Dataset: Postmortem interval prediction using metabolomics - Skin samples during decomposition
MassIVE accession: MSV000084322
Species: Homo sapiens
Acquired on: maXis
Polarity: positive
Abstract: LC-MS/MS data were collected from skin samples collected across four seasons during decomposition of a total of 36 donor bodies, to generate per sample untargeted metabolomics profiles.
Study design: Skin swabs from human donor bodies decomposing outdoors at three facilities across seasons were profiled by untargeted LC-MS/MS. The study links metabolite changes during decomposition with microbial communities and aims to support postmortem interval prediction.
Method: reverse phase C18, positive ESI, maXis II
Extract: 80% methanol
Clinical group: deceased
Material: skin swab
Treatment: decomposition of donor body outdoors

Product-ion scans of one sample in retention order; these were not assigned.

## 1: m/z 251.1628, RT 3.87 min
98.976 (0.097)
189.156 (0.068)
191.240 (0.020)
228.956 (0.058)
233.130 (0.075)
235.127 (0.044)
240.155 (0.063)
245.110 (0.110)
249.105 (0.028)
251.164 (1.000)

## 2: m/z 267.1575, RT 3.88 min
105.071 (0.085)
131.090 (0.151)
171.064 (0.099)
171.121 (0.086)
185.134 (0.090)
193.088 (0.094)
227.122 (0.090)
249.128 (0.277)
251.187 (0.099)
267.156 (1.000)

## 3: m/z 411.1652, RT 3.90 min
107.084 (0.092)
131.087 (0.043)
151.110 (0.052)
231.095 (0.052)
291.121 (0.072)
351.144 (0.058)
409.183 (0.051)
409.220 (0.052)
409.270 (0.043)
411.164 (1.000)

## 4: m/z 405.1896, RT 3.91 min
105.039 (0.098)
199.097 (0.208)
233.054 (0.093)
249.079 (0.101)
269.134 (0.219)
385.231 (0.122)
387.196 (0.256)
387.255 (0.083)
388.203 (0.084)
405.190 (1.000)

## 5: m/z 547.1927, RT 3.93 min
233.075 (0.231)
261.105 (0.125)
268.958 (0.034)
306.174 (0.046)
307.158 (0.037)
309.139 (0.043)
310.182 (0.046)
337.106 (1.000)
338.039 (0.037)
338.108 (0.179)

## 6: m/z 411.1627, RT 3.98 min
168.067 (0.044)
181.078 (0.042)
219.141 (0.044)
259.161 (0.048)
291.123 (0.110)
330.138 (0.041)
409.154 (0.058)
409.218 (0.043)
409.254 (0.043)
411.164 (1.000)

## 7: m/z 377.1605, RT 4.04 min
105.034 (0.273)
160.989 (0.139)
178.999 (0.107)
191.054 (0.114)
197.009 (0.159)
215.019 (0.133)
258.098 (1.000)
259.101 (0.104)
295.080 (0.149)
313.093 (0.187)

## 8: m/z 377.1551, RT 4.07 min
160.987 (0.165)
179.002 (0.120)
197.012 (0.164)
215.018 (0.225)
258.101 (1.000)
259.099 (0.092)
277.069 (0.133)
295.088 (0.118)
296.089 (0.071)
313.095 (0.129)

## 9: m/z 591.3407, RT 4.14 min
259.082 (0.032)
261.110 (1.000)
262.021 (0.027)
262.114 (0.132)
351.217 (0.042)
353.128 (0.053)
353.175 (0.101)
353.230 (0.896)
354.236 (0.163)
355.201 (0.028)

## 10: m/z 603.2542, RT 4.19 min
259.093 (0.071)
261.107 (0.367)
262.116 (0.066)
337.118 (0.054)
353.207 (0.044)
365.132 (1.000)
365.196 (0.027)
366.137 (0.365)
367.150 (0.029)
367.213 (0.029)

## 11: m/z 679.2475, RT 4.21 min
91.055 (0.026)
207.119 (0.023)
249.156 (0.021)
337.106 (0.380)
338.101 (0.080)
353.226 (0.029)
365.134 (1.000)
366.134 (0.198)
367.149 (0.029)

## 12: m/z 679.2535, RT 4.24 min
337.099 (0.454)
338.100 (0.071)
351.185 (0.027)
363.214 (0.035)
365.136 (1.000)
365.191 (0.025)
366.136 (0.220)
367.147 (0.055)
367.215 (0.039)
437.177 (0.025)

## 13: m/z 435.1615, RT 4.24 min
175.109 (0.018)
235.131 (0.051)
295.146 (0.013)
296.159 (0.008)
317.139 (0.015)
377.156 (0.064)
378.131 (0.009)
433.215 (0.014)
433.250 (0.009)
435.161 (1.000)

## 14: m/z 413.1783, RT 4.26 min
97.100 (0.420)
149.064 (1.000)
162.860 (0.405)
175.116 (0.560)
193.122 (0.385)
203.091 (0.515)
227.132 (0.740)
235.137 (0.725)
261.097 (0.400)
411.158 (0.420)

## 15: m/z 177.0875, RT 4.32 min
116.966 (0.040)
141.090 (0.064)
177.085 (1.000)

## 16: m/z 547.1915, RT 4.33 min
177.087 (0.028)
233.077 (0.143)
234.086 (0.027)
307.159 (0.026)
337.025 (0.045)
337.103 (1.000)
338.107 (0.220)
339.098 (0.042)
427.197 (0.026)
491.309 (0.032)

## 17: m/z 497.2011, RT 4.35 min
175.098 (0.044)
235.135 (0.079)
259.093 (0.073)
261.110 (1.000)
262.113 (0.126)
309.145 (0.038)
337.107 (0.125)
377.154 (0.125)
437.184 (0.038)
497.199 (0.469)

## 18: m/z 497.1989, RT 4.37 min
176.120 (0.043)
236.130 (0.037)
259.090 (0.078)
261.107 (1.000)
262.112 (0.074)
317.128 (0.039)
337.096 (0.073)
377.163 (0.069)
437.176 (0.079)
497.202 (0.588)

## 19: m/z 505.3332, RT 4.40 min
216.043 (0.055)
261.110 (0.099)
265.141 (0.097)
267.148 (0.120)
293.171 (0.094)
337.094 (0.051)
351.203 (0.049)
503.215 (0.078)
503.299 (0.127)
505.335 (1.000)

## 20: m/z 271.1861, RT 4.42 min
93.039 (0.079)
95.089 (0.068)
141.089 (0.063)
149.056 (0.051)
167.977 (0.062)
174.142 (0.054)
195.102 (0.055)
232.944 (0.050)
236.208 (0.057)
271.189 (1.000)

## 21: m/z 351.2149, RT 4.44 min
121.088 (0.040)
167.069 (0.044)
179.103 (0.036)
195.102 (0.034)
327.076 (0.036)
331.189 (0.039)
333.190 (0.069)
335.222 (0.039)
349.203 (0.118)
351.211 (1.000)

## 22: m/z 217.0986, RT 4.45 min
179.003 (0.953)
199.153 (0.714)
215.020 (1.000)

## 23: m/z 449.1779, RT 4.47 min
193.136 (0.051)
214.132 (0.055)
231.005 (0.054)
233.078 (0.074)
245.118 (0.055)
261.104 (0.071)
269.183 (0.050)
333.091 (0.054)
447.232 (0.063)
449.173 (1.000)

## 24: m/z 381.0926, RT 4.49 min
233.076 (0.171)
234.082 (0.059)
258.178 (0.059)
349.228 (0.054)
361.203 (0.049)
363.190 (0.051)
379.055 (0.108)
379.169 (0.059)
379.205 (0.085)
381.094 (1.000)

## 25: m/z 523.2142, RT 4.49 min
211.059 (0.123)
261.113 (0.240)
338.088 (0.104)
365.134 (0.170)
463.186 (0.182)
464.199 (0.176)
503.291 (0.120)
507.499 (0.123)
521.284 (0.120)
523.217 (1.000)

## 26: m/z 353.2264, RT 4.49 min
153.127 (0.133)
178.996 (0.124)
235.131 (0.122)
281.255 (0.118)
291.190 (0.139)
319.223 (0.118)
336.218 (0.112)
351.207 (0.684)
351.300 (0.129)
353.227 (1.000)

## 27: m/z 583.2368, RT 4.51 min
201.127 (0.170)
261.110 (0.090)
261.148 (0.059)
267.164 (0.074)
343.156 (0.058)
403.169 (0.082)
463.187 (0.132)
523.212 (0.143)
524.207 (0.078)
583.237 (1.000)

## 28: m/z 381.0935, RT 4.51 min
105.037 (0.135)
133.029 (0.115)
185.104 (0.181)
233.023 (0.103)
281.185 (0.101)
293.073 (0.107)
363.186 (0.162)
379.198 (0.253)
379.226 (0.232)
381.094 (1.000)

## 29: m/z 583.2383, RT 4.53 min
201.126 (0.075)
267.157 (0.039)
337.106 (0.071)
343.153 (0.034)
403.176 (0.078)
463.182 (0.078)
464.191 (0.041)
523.208 (0.152)
524.210 (0.037)
583.237 (1.000)

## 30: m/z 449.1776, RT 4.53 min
229.066 (0.094)
233.088 (0.076)
259.153 (0.055)
261.107 (0.100)
275.208 (0.070)
296.096 (0.057)
315.121 (0.058)
333.091 (0.120)
447.240 (0.125)
449.177 (1.000)

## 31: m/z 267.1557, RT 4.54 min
157.087 (0.080)
179.175 (0.053)
182.103 (0.068)
193.121 (0.094)
233.183 (0.083)
243.115 (0.062)
249.117 (0.066)
249.209 (0.069)
250.211 (0.068)
267.154 (1.000)

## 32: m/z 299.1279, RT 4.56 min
93.072 (0.151)
157.127 (0.117)
163.068 (0.119)
225.171 (0.104)
257.254 (0.119)
262.217 (0.110)
280.240 (0.103)
283.174 (0.120)
285.055 (0.101)
299.129 (1.000)

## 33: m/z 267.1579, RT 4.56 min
99.077 (0.615)
123.111 (0.375)
125.101 (0.644)
153.099 (0.615)
183.093 (0.375)
213.126 (0.567)
239.100 (0.365)
249.073 (0.365)
249.156 (0.808)
251.209 (1.000)

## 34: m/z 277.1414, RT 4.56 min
121.099 (0.112)
133.104 (0.113)
145.065 (0.185)
155.053 (0.136)
157.067 (0.125)
160.995 (0.110)
214.128 (0.127)
215.021 (0.117)
261.235 (0.106)
277.138 (1.000)

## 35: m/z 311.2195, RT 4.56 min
109.066 (0.293)
123.078 (0.284)
163.050 (0.326)
293.199 (0.362)
295.187 (0.280)
295.216 (0.362)
302.875 (0.293)
309.149 (0.344)
309.186 (0.945)
311.217 (1.000)

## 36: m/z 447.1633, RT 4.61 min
149.024 (0.947)
149.061 (1.000)
193.085 (0.577)
229.070 (0.508)
233.077 (0.484)
237.086 (0.463)
247.103 (0.325)
327.156 (0.325)
445.234 (0.801)
445.339 (0.329)

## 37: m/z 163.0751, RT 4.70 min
105.035 (0.439)
163.074 (1.000)

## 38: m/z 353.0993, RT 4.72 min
125.098 (0.069)
161.088 (0.062)
175.053 (0.095)
179.109 (0.066)
183.140 (0.097)
289.200 (0.067)
301.102 (0.070)
310.184 (0.060)
351.215 (0.434)
353.094 (1.000)

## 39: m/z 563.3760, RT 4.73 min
233.077 (0.048)
249.070 (0.039)
261.098 (0.067)
323.168 (0.081)
325.194 (0.038)
337.101 (0.076)
353.096 (0.095)
395.191 (0.041)
543.262 (0.051)
563.375 (1.000)

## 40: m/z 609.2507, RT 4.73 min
169.102 (0.162)
261.104 (0.138)
267.151 (0.196)
337.108 (0.352)
365.132 (0.368)
366.152 (0.189)
489.201 (0.163)
549.239 (0.240)
607.362 (0.142)
609.249 (1.000)

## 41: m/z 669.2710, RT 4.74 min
169.103 (0.053)
227.141 (0.102)
337.103 (0.048)
429.172 (0.053)
489.202 (0.066)
549.228 (0.105)
550.227 (0.053)
609.251 (0.162)
610.264 (0.061)
669.272 (1.000)

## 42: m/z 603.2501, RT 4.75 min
95.052 (0.084)
155.081 (0.042)
261.109 (0.311)
291.118 (0.118)
337.103 (0.130)
351.213 (0.045)
365.068 (0.141)
365.136 (1.000)
366.133 (0.434)
367.128 (0.049)

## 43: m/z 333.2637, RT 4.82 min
139.075 (0.091)
149.022 (0.102)
149.061 (1.000)
150.061 (0.408)
212.982 (0.097)
237.068 (0.083)
279.228 (0.209)
280.240 (0.117)
297.238 (0.383)
331.135 (0.094)

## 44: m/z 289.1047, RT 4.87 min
107.065 (0.188)
137.093 (0.158)
189.108 (0.201)
193.121 (0.158)
203.125 (0.142)
233.194 (0.180)
247.091 (0.139)
271.230 (0.252)
279.213 (0.158)
289.104 (1.000)

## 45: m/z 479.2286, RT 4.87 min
135.072 (0.117)
203.038 (0.114)
233.082 (1.000)
261.103 (0.123)
267.155 (0.179)
269.135 (0.341)
277.146 (0.123)
277.175 (0.156)
441.315 (0.157)
477.226 (0.161)

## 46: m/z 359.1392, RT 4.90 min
95.071 (0.104)
105.032 (0.138)
159.070 (0.140)
163.077 (1.000)
164.075 (0.161)
300.916 (0.085)
325.239 (0.095)
341.173 (0.100)
341.224 (0.113)
343.130 (0.111)

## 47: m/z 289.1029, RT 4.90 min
105.032 (0.612)
109.108 (0.850)
151.097 (1.000)
161.136 (0.821)
173.079 (0.836)
225.183 (0.926)
251.120 (0.717)
271.230 (0.776)
283.014 (0.732)
287.189 (0.955)

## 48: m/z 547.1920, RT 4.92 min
193.114 (0.033)
233.078 (0.241)
234.081 (0.048)
261.113 (0.039)
335.090 (0.127)
336.068 (0.049)
337.103 (1.000)
337.212 (0.046)
338.107 (0.218)
545.328 (0.044)

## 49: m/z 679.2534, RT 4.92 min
335.088 (0.040)
337.103 (0.458)
338.108 (0.081)
365.062 (0.044)
365.136 (1.000)
366.139 (0.205)
367.119 (0.026)
367.148 (0.020)

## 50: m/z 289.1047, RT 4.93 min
159.024 (0.791)
163.150 (0.774)
165.127 (1.000)
167.066 (0.742)
174.071 (0.549)
205.198 (0.904)
241.220 (0.678)
255.191 (0.694)
269.162 (0.726)
269.206 (0.694)

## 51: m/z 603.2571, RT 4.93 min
239.066 (0.042)
261.107 (0.459)
262.108 (0.054)
335.181 (0.048)
337.107 (0.125)
363.160 (0.044)
365.137 (1.000)
366.138 (0.307)
367.134 (0.053)
585.327 (0.039)

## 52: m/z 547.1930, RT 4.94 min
233.077 (0.210)
234.086 (0.043)
261.107 (0.068)
335.071 (0.031)
335.217 (0.028)
337.040 (0.066)
337.103 (1.000)
338.110 (0.169)
365.129 (0.038)
545.322 (0.031)

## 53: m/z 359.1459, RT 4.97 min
97.104 (0.134)
114.092 (0.127)
143.071 (0.132)
163.030 (0.186)
163.052 (0.149)
163.075 (0.697)
177.096 (0.140)
197.082 (0.147)
357.245 (0.162)
359.141 (1.000)

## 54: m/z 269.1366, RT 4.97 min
105.045 (0.051)
123.119 (0.061)
151.106 (0.055)
171.063 (0.090)
185.097 (0.057)
229.208 (0.056)
251.014 (0.054)
251.103 (0.056)
251.185 (0.054)
269.137 (1.000)

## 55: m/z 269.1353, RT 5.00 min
208.100 (0.110)
227.055 (0.112)
233.173 (0.104)
239.107 (0.114)
251.084 (0.138)
251.161 (0.240)
253.119 (0.112)
253.192 (0.117)
253.209 (0.160)
269.136 (1.000)

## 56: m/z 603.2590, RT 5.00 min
117.097 (0.054)
236.189 (0.054)
245.132 (0.049)
261.109 (0.333)
262.111 (0.047)
337.057 (0.070)
337.103 (0.094)
365.135 (1.000)
366.134 (0.291)
367.137 (0.058)

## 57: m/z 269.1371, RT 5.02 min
139.063 (0.121)
153.090 (0.065)
227.086 (0.061)
229.219 (0.096)
251.108 (0.050)
251.205 (0.098)
253.161 (0.120)
253.211 (0.080)
253.251 (0.072)
269.135 (1.000)

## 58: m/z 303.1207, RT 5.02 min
95.090 (0.045)
149.054 (0.053)
261.138 (0.043)
267.199 (0.063)
272.114 (0.046)
283.148 (0.045)
284.194 (0.044)
285.101 (0.067)
301.181 (0.114)
303.119 (1.000)

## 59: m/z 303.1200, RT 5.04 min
99.003 (0.088)
105.034 (0.057)
145.087 (0.112)
150.052 (0.061)
167.066 (0.054)
233.045 (0.046)
262.153 (0.070)
263.062 (0.069)
287.103 (0.070)
303.116 (1.000)

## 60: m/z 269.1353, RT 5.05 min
123.099 (0.080)
141.128 (0.113)
149.127 (0.081)
182.992 (0.080)
201.098 (0.101)
229.204 (0.079)
251.171 (0.174)
251.194 (0.184)
267.202 (0.108)
269.138 (1.000)

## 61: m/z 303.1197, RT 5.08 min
83.082 (0.662)
171.069 (0.805)
181.134 (1.000)
201.030 (0.467)
219.153 (0.792)
233.088 (0.532)
240.011 (0.520)
266.167 (0.520)
266.225 (0.727)
301.210 (0.507)

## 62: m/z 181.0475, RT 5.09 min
104.983 (0.570)
105.036 (1.000)
123.030 (0.237)
131.006 (0.421)
147.009 (0.167)
163.110 (0.412)
164.132 (0.368)

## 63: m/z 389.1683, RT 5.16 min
81.073 (0.240)
149.004 (0.180)
190.952 (0.192)
334.111 (0.190)
341.102 (0.212)
341.128 (0.466)
342.113 (0.168)
359.128 (0.279)
360.131 (0.269)
389.170 (1.000)

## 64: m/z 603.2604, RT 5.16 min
261.111 (0.359)
262.108 (0.109)
291.167 (0.064)
293.208 (0.077)
335.222 (0.065)
365.132 (1.000)
366.074 (0.064)
366.135 (0.284)
395.169 (0.068)
601.284 (0.099)

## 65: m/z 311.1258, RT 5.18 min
111.074 (0.078)
127.112 (0.093)
142.937 (0.107)
277.196 (0.179)
277.217 (0.092)
293.209 (0.108)
295.223 (0.234)
309.173 (0.103)
309.207 (0.163)
311.126 (1.000)

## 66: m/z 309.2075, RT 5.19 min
133.089 (0.292)
152.944 (0.337)
209.146 (0.332)
223.100 (0.327)
234.272 (0.277)
257.190 (0.332)
291.193 (0.673)
293.217 (0.456)
307.160 (0.544)
309.210 (1.000)

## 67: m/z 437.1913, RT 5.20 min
225.035 (0.143)
239.163 (0.146)
272.231 (0.136)
283.198 (0.122)
291.173 (0.122)
387.208 (0.209)
388.251 (0.122)
401.257 (0.139)
435.249 (0.284)
437.187 (1.000)

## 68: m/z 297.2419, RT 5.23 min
125.100 (0.196)
189.116 (0.206)
277.184 (0.229)
277.212 (0.208)
278.220 (0.278)
279.193 (0.257)
279.227 (1.000)
280.231 (0.363)
281.211 (0.210)
295.228 (0.498)

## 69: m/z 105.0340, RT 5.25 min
105.034 (1.000)
105.070 (0.090)
105.139 (0.028)

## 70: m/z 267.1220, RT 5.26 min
105.037 (0.110)
111.114 (0.104)
127.114 (0.152)
167.103 (0.098)
219.022 (0.085)
251.217 (0.176)
265.178 (0.187)
265.208 (0.139)
265.253 (0.180)
267.121 (1.000)

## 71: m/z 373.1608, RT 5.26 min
113.059 (0.129)
163.077 (0.138)
209.154 (0.100)
297.231 (0.139)
301.220 (0.083)
331.200 (0.101)
344.243 (0.106)
355.184 (0.086)
371.184 (0.113)
373.158 (1.000)

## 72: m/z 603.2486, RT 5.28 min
227.146 (0.067)
261.103 (0.326)
297.078 (0.074)
333.227 (0.069)
363.107 (0.073)
365.137 (1.000)
365.216 (0.069)
366.134 (0.259)
367.214 (0.080)
395.105 (0.073)

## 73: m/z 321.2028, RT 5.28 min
111.043 (0.220)
148.079 (0.151)
167.061 (0.141)
173.076 (0.212)
191.048 (0.141)
203.092 (0.178)
233.074 (0.143)
317.176 (0.135)
319.200 (0.233)
321.204 (1.000)

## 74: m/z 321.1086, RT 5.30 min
105.071 (0.415)
135.115 (0.452)
147.121 (0.341)
179.160 (0.351)
247.155 (0.303)
263.091 (0.303)
319.150 (0.372)
319.219 (1.000)
319.267 (0.692)
319.310 (0.846)

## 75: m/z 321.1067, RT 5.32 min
113.065 (0.159)
181.084 (0.148)
181.147 (0.145)
204.068 (0.134)
262.100 (0.136)
276.232 (0.181)
283.254 (0.139)
301.295 (0.153)
319.152 (0.142)
319.304 (1.000)

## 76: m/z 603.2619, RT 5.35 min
213.113 (0.049)
261.061 (0.101)
261.105 (0.378)
262.119 (0.077)
337.084 (0.054)
365.131 (1.000)
366.010 (0.045)
366.134 (0.241)
367.134 (0.045)
404.262 (0.046)

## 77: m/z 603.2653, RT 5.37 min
165.090 (0.239)
185.126 (0.242)
261.107 (0.589)
289.136 (0.305)
291.123 (0.316)
291.194 (0.312)
293.178 (0.256)
337.106 (1.000)
365.120 (0.674)
600.330 (0.253)

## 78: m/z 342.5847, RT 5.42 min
105.033 (0.880)
149.058 (0.745)
150.064 (0.108)
163.076 (1.000)
164.079 (0.126)
200.988 (0.087)
212.980 (0.079)
238.996 (0.141)
283.028 (0.803)
284.027 (0.137)

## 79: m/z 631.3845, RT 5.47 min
149.059 (1.000)
150.063 (0.208)
263.239 (0.120)
279.237 (0.111)
281.244 (0.248)
297.250 (0.075)
299.257 (0.361)
315.120 (0.258)
317.265 (0.111)
337.106 (0.097)

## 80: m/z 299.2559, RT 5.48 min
117.065 (0.466)
123.114 (0.534)
141.092 (0.433)
163.153 (0.460)
171.138 (0.547)
187.132 (0.433)
239.225 (0.595)
245.221 (0.953)
263.243 (0.703)
279.227 (1.000)

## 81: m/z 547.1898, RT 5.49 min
233.077 (0.134)
337.103 (1.000)
338.108 (0.276)
339.111 (0.032)
545.326 (0.031)

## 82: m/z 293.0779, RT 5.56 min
99.067 (0.438)
119.089 (0.511)
127.063 (0.424)
133.096 (0.438)
149.059 (0.445)
179.146 (0.730)
248.151 (0.489)
275.153 (0.518)
277.208 (1.000)
291.153 (0.745)

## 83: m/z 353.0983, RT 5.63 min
121.107 (0.266)
233.071 (1.000)
249.151 (0.245)
251.184 (0.277)
270.171 (0.220)
295.208 (0.220)
296.239 (0.230)
331.191 (0.266)
351.227 (0.362)
353.095 (0.918)

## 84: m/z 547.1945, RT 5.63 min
233.077 (0.235)
337.022 (0.032)
337.103 (1.000)
337.238 (0.046)
338.103 (0.197)
339.100 (0.046)
531.269 (0.020)
545.178 (0.139)
545.367 (0.037)

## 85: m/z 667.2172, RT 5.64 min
233.082 (0.111)
247.084 (0.161)
337.102 (1.000)
337.234 (0.147)
338.109 (0.115)
339.114 (0.142)
351.120 (0.141)
351.228 (0.103)
353.106 (0.109)
353.214 (0.175)

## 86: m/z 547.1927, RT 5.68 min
149.061 (0.025)
233.079 (0.135)
234.090 (0.024)
337.104 (1.000)
338.110 (0.173)
339.106 (0.031)
545.152 (0.022)
545.187 (0.027)
545.317 (0.060)
545.366 (0.118)

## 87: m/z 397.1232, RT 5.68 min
149.064 (0.104)
163.077 (0.118)
185.054 (0.087)
217.160 (0.083)
231.065 (0.114)
245.046 (0.195)
245.079 (1.000)
246.085 (0.088)
395.132 (0.084)
397.129 (0.340)

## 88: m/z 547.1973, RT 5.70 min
95.088 (0.022)
233.074 (0.120)
234.063 (0.026)
337.104 (1.000)
338.107 (0.222)
339.111 (0.035)
545.359 (0.082)

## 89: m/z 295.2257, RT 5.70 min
133.097 (0.432)
167.147 (0.390)
215.020 (0.390)
223.154 (0.562)
253.139 (0.801)
261.201 (0.404)
277.201 (0.507)
279.155 (0.390)
279.232 (1.000)
293.215 (0.575)

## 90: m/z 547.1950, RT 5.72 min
233.077 (0.166)
337.105 (1.000)
337.210 (0.035)
338.069 (0.028)
338.110 (0.163)
545.171 (0.052)
545.361 (0.033)

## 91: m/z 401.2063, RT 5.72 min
149.063 (0.107)
163.081 (0.069)
223.091 (0.089)
231.045 (0.051)
245.144 (0.051)
259.169 (0.051)
345.145 (0.232)
399.258 (0.079)
399.309 (0.127)
401.203 (1.000)

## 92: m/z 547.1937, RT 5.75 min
149.061 (0.021)
233.074 (0.108)
234.083 (0.021)
255.193 (0.020)
337.105 (1.000)
338.105 (0.248)
339.117 (0.024)
545.178 (0.036)
545.277 (0.032)
545.335 (0.026)

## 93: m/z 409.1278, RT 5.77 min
81.069 (0.128)
189.112 (0.133)
252.176 (0.128)
277.212 (0.215)
389.312 (0.139)
407.109 (0.133)
407.156 (0.163)
407.235 (0.139)
407.267 (0.191)
409.129 (1.000)

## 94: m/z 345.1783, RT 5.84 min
105.031 (0.115)
129.060 (0.045)
163.074 (0.914)
164.064 (0.095)
165.079 (0.059)
267.102 (0.045)
289.115 (0.141)
307.103 (0.057)
343.136 (0.049)
345.176 (1.000)

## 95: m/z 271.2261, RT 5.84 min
109.091 (1.000)
110.105 (0.892)
127.062 (0.784)
153.119 (0.743)
235.193 (0.757)
240.102 (0.675)
253.201 (0.662)
253.219 (0.675)
254.253 (0.662)
255.192 (0.729)

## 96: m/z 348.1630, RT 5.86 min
149.064 (0.173)
165.058 (0.190)
200.968 (0.184)
227.266 (0.215)
234.974 (0.159)
235.037 (0.304)
291.062 (0.182)
291.097 (0.821)
292.097 (0.215)
348.162 (1.000)

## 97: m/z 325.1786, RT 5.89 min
138.971 (0.206)
156.988 (0.718)
163.063 (0.203)
179.116 (0.215)
185.026 (0.360)
213.053 (1.000)
225.152 (0.215)
269.104 (0.235)
323.206 (0.189)
325.183 (0.564)

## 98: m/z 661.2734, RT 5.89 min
199.130 (0.138)
291.091 (0.113)
337.103 (0.487)
338.108 (0.167)
345.139 (0.161)
345.179 (0.255)
347.159 (1.000)
348.169 (0.104)
349.193 (0.144)
365.136 (0.234)

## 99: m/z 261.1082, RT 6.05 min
99.124 (0.743)
105.074 (0.959)
121.084 (0.581)
123.112 (0.743)
135.105 (0.824)
137.084 (0.581)
195.167 (0.676)
221.187 (1.000)
242.889 (0.879)
245.225 (0.973)

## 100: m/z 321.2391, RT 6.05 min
95.083 (0.063)
125.136 (0.078)
224.816 (0.065)
245.205 (0.060)
249.864 (0.058)
260.103 (0.076)
263.250 (0.068)
305.266 (0.109)
319.223 (0.107)
321.235 (1.000)
